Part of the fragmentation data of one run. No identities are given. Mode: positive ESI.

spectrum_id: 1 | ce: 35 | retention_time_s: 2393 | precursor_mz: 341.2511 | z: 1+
mz	Relative
323.251	1000
247.303	49
305.226	29
149.198	24
161.151	22
121.097	22
245.292	21
//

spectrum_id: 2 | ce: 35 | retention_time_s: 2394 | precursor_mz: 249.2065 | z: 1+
mz	Relative
173.071	1000
115.031	349
231.032	182
117.097	100
174.872	83
208.071	44
109.103	35
189.122	34
123.123	32
165.067	29
203.095	28
147.095	22
207.264	22
//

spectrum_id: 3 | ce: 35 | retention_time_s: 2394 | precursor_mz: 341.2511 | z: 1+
mz	Relative
325.143	1000
307.352	45
//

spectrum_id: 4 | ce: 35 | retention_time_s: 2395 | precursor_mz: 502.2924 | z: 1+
mz	Relative
484.125	1000
361.288	560
441.122	144
485.210	110
287.191	75
281.128	66
269.327	63
362.233	61
330.397	25
442.169	21
//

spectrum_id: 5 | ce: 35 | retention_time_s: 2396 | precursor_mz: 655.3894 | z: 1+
mz	Relative
637.623	1000
636.570	708
543.577	204
407.112	156
555.576	145
623.398	127
573.378	123
622.753	108
406.399	106
625.282	101
389.117	91
401.670	86
602.012	84
335.196	84
423.242	81
418.972	79
453.277	71
437.472	64
595.555	62
342.071	61
608.792	56
353.231	53
313.074	53
408.045	49
387.355	47
384.188	46
520.775	45
338.044	45
//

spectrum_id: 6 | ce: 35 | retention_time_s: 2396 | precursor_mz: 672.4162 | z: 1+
mz	Relative
654.442	1000
653.399	958
475.456	522
573.368	403
641.066	392
330.736	386
637.021	366
635.699	359
618.640	256
403.001	255
300.090	198
590.841	194
210.979	190
637.668	184
628.566	183
651.100	169
313.189	144
598.202	140
605.451	129
412.078	125
314.891	122
530.373	121
622.605	103
402.318	103
554.332	98
574.336	97
391.121	96
372.742	92
//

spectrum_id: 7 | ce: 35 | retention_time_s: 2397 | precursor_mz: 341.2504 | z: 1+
mz	Relative
323.251	1000
247.246	48
135.133	41
121.117	29
149.153	25
305.322	20
//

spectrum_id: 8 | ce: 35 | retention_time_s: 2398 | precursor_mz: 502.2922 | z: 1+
mz	Relative
484.120	1000
361.257	573
485.176	188
483.436	113
362.283	110
441.262	107
281.169	82
287.303	81
269.214	71
330.292	29
442.304	28
//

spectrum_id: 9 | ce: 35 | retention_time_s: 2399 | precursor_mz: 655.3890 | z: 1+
mz	Relative
636.757	1000
637.639	918
594.150	276
543.245	269
596.580	168
401.320	160
557.614	156
463.465	142
613.313	131
623.236	131
440.285	119
475.298	119
375.264	116
487.568	112
506.345	111
324.281	109
419.078	106
537.331	90
641.178	84
313.317	81
501.564	80
505.199	75
587.561	75
611.186	65
588.271	58
458.495	53
556.782	50
515.020	43
//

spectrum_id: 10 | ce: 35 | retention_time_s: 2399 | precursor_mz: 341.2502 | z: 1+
mz	Relative
323.247	1000
135.180	39
247.227	38
121.130	31
305.226	30
//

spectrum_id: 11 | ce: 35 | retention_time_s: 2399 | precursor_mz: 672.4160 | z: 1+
mz	Relative
654.787	1000
492.688	977
637.114	888
451.976	871
587.769	821
524.164	718
393.203	681
475.194	551
654.102	498
334.360	479
573.489	469
258.999	467
653.138	449
639.828	407
264.309	404
460.739	402
623.677	391
625.816	382
626.468	344
287.214	335
514.163	273
640.910	216
423.411	215
551.548	185
357.392	181
559.342	179
490.906	163
609.014	145
//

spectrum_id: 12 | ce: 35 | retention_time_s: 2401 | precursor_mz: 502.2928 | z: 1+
mz	Relative
484.167	1000
361.269	501
485.207	188
362.365	127
441.074	122
281.144	114
483.472	111
287.298	76
442.155	39
330.401	36
460.134	24
459.179	23
//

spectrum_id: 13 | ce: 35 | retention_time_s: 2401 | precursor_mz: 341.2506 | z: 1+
mz	Relative
323.225	1000
247.287	40
135.163	33
305.271	25
147.078	22
//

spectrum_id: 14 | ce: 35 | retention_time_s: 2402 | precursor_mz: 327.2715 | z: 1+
mz	Relative
309.181	1000
213.080	62
291.244	46
227.125	45
143.127	31
129.124	30
281.274	29
250.941	27
267.156	22
//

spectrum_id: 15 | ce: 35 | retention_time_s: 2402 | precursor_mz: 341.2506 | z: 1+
mz	Relative
325.171	1000
307.307	42
//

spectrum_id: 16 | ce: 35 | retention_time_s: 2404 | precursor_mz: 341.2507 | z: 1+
mz	Relative
323.257	1000
247.292	42
135.155	30
305.245	26
//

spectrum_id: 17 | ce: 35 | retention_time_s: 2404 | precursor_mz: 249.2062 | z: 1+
mz	Relative
173.115	1000
115.131	312
231.076	235
117.023	111
101.010	66
175.094	61
213.207	53
207.245	47
221.236	46
208.088	45
132.940	42
193.203	30
203.057	30
//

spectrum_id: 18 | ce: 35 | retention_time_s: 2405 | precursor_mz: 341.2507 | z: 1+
mz	Relative
325.172	1000
307.267	36
//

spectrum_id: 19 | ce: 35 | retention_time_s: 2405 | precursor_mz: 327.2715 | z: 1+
mz	Relative
309.192	1000
249.279	90
213.180	51
227.172	42
291.284	39
129.100	32
143.121	25
281.009	24
//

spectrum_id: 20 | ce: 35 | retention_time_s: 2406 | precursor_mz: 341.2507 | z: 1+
mz	Relative
323.195	1000
247.222	39
217.207	25
305.231	22
//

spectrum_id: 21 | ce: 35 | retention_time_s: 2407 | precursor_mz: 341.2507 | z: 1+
mz	Relative
325.277	1000
324.247	86
307.075	28
//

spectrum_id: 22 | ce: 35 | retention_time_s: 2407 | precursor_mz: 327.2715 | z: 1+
mz	Relative
309.151	1000
249.160	86
213.027	55
227.172	52
155.133	37
250.968	30
281.162	29
129.063	28
291.336	26
97.117	23
131.081	21
199.098	21
//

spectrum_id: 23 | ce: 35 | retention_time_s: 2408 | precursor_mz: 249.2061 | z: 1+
mz	Relative
173.205	1000
231.112	206
117.084	196
174.954	108
207.107	89
208.131	56
165.097	50
193.193	48
137.171	38
189.170	34
191.138	33
228.054	30
95.002	28
161.064	26
221.152	24
225.792	24
//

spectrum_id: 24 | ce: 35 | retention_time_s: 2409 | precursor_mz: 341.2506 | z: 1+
mz	Relative
323.262	1000
247.236	55
121.120	33
305.221	23
//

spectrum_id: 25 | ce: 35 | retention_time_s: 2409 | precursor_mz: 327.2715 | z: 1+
mz	Relative
309.176	1000
249.276	69
213.144	61
291.136	40
281.238	37
227.122	33
129.078	32
143.137	24
199.179	21
267.196	21
//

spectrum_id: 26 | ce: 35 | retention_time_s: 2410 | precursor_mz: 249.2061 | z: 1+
mz	Relative
172.996	1000
115.030	300
230.984	181
117.141	117
175.030	90
101.024	52
191.171	47
208.206	36
192.997	36
135.040	20
189.239	20
//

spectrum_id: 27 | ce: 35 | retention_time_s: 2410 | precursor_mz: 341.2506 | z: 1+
mz	Relative
325.164	1000
307.282	39
//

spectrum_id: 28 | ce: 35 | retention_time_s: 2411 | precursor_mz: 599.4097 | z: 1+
mz	Relative
221.132	1000
507.226	429
391.229	396
581.428	379
427.314	194
299.258	158
580.705	122
247.244	116
419.268	109
508.391	107
563.291	99
582.545	97
222.100	95
392.223	84
365.414	81
373.179	64
207.130	60
525.159	59
441.316	55
453.342	50
543.362	49
209.212	45
181.006	43
211.186	42
281.245	41
505.419	40
183.126	40
387.192	39
//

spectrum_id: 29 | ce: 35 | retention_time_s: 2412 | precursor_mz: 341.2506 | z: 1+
mz	Relative
323.252	1000
247.211	47
135.126	38
305.290	37
121.161	24
//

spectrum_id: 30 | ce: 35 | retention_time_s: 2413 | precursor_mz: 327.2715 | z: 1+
mz	Relative
309.191	1000
249.135	85
213.136	59
291.290	52
155.114	47
227.168	47
143.159	29
129.072	28
281.030	26
250.931	25
//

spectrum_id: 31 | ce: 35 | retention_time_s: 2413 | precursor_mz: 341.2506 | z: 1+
mz	Relative
325.201	1000
307.155	36
//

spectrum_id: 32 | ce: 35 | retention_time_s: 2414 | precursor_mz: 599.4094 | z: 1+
mz	Relative
221.146	1000
507.292	431
391.211	376
581.393	281
427.284	164
203.179	145
299.188	132
582.373	122
419.347	100
508.301	90
222.162	85
563.375	81
392.312	78
365.300	78
247.294	77
301.270	62
207.153	58
543.311	58
428.341	54
580.629	54
287.313	52
441.429	49
211.200	45
579.681	40
420.346	38
317.371	35
373.219	34
261.227	34
//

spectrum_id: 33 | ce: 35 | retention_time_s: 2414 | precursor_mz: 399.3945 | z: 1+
mz	Relative
324.338	1000
//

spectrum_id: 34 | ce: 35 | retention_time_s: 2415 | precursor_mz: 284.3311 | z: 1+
mz	Relative
268.083	1000
268.980	295
266.161	236
266.985	112
246.753	78
251.977	73
226.215	63
248.169	46
238.043	46
239.281	45
252.955	34
162.205	34
256.030	31
166.124	28
249.180	26
131.984	22
129.014	22
243.158	21
//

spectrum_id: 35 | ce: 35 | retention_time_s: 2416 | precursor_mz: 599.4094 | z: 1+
mz	Relative
221.112	1000
581.400	419
508.444	410
391.256	388
582.389	375
507.281	368
222.252	346
427.308	219
419.264	210
392.390	202
428.393	168
365.175	148
247.226	118
203.243	118
420.233	110
211.264	99
563.572	87
209.069	85
207.178	79
299.262	78
300.173	75
441.314	71
366.281	71
389.361	64
525.282	62
544.499	58
204.152	57
543.640	57
//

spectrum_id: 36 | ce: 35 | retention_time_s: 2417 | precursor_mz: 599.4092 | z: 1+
mz	Relative
221.169	1000
507.279	482
391.212	376
581.328	368
427.266	212
299.213	159
582.326	139
419.281	129
203.253	97
222.222	95
392.328	85
563.353	81
441.317	76
247.046	76
365.241	72
508.323	62
287.222	49
183.228	46
453.433	46
428.373	45
543.358	44
209.174	43
281.133	41
564.429	40
311.292	37
207.203	37
239.294	36
301.297	35
//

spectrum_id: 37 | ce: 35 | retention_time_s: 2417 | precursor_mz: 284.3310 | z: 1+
mz	Relative
268.172	1000
269.111	511
266.179	457
274.901	243
85.113	221
263.140	204
240.125	120
253.240	96
239.152	88
238.291	86
242.046	63
273.908	63
129.866	58
252.042	55
115.986	52
170.834	45
271.099	44
186.871	41
202.164	35
192.139	35
243.253	34
246.723	31
205.191	28
225.995	27
144.152	26
255.064	25
270.203	23
93.092	22
//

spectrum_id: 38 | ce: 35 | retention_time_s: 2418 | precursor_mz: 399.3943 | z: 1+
mz	Relative
324.391	1000
//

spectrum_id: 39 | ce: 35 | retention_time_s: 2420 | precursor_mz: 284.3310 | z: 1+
mz	Relative
268.047	1000
266.137	375
269.099	347
246.755	251
267.295	250
252.163	145
238.995	141
247.997	91
274.857	74
240.096	66
265.158	61
165.110	58
273.002	53
264.238	51
241.244	51
113.008	48
212.169	45
226.112	40
275.762	39
238.055	31
279.984	30
175.136	28
110.119	28
253.211	26
257.144	21
170.005	20
//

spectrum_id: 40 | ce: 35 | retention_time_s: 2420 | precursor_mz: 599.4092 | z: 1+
mz	Relative
221.175	1000
507.276	499
581.307	449
391.342	305
427.463	240
299.201	117
419.138	117
247.239	111
365.258	108
373.351	102
203.218	93
207.190	70
413.479	69
543.338	65
563.688	63
211.123	63
301.209	62
563.082	60
209.230	55
281.222	52
387.394	49
441.234	48
389.146	46
191.153	44
401.284	44
325.156	44
327.274	44
363.171	41
//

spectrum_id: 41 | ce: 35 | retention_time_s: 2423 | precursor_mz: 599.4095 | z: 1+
mz	Relative
221.169	1000
507.416	548
391.263	438
581.417	423
427.313	195
299.286	183
419.209	168
203.051	164
247.227	146
365.376	126
563.536	118
580.715	102
543.340	77
401.456	74
425.399	69
209.211	65
441.399	59
207.142	59
373.310	58
263.126	58
545.246	57
301.159	56
525.463	50
233.134	46
311.169	45
453.389	42
347.268	39
317.187	39
//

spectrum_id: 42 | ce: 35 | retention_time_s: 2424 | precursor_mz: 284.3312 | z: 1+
mz	Relative
268.091	1000
266.172	328
269.122	200
267.077	169
252.142	94
275.171	60
275.822	47
271.823	42
254.015	35
225.277	30
200.111	26
248.734	24
226.179	22
241.035	21
//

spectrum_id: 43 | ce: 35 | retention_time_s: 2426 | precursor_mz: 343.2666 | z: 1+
mz	Relative
324.829	1000
307.166	104
301.164	23
249.313	23
243.113	22
//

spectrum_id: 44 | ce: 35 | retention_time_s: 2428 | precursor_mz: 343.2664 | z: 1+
mz	Relative
325.315	1000
324.710	244
307.212	33
//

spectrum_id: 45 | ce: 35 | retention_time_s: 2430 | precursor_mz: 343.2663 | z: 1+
mz	Relative
325.342	1000
324.331	63
307.369	21
//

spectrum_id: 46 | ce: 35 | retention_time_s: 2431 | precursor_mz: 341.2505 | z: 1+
mz	Relative
323.228	1000
247.299	53
121.148	34
305.231	29
109.128	25
161.080	21
175.222	21
217.171	21
//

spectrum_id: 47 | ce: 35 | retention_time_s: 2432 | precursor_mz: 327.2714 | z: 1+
mz	Relative
309.149	1000
249.259	89
227.137	65
213.248	55
143.076	36
291.342	33
281.043	31
129.153	30
111.105	25
155.163	23
199.180	21
183.150	20
//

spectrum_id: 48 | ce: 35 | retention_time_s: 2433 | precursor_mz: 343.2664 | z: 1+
mz	Relative
325.184	1000
307.338	24
//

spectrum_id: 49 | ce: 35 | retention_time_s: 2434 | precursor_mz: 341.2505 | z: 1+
mz	Relative
323.239	1000
305.267	27
//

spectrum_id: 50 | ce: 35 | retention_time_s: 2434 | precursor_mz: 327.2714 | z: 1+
mz	Relative
309.150	1000
249.241	82
227.081	52
213.080	46
281.187	39
291.357	38
129.089	34
143.133	34
97.110	24
155.026	23
199.155	23
299.341	23
//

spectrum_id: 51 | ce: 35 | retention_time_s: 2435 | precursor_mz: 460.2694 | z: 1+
mz	Relative
415.062	1000
416.096	188
295.124	84
397.102	56
281.096	40
277.064	22
//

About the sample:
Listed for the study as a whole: Physcomitrium patens, blank sample
Mass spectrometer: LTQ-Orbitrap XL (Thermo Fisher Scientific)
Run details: treatment: control; strain: Gransden; organism: Physcomitrium patens
Project: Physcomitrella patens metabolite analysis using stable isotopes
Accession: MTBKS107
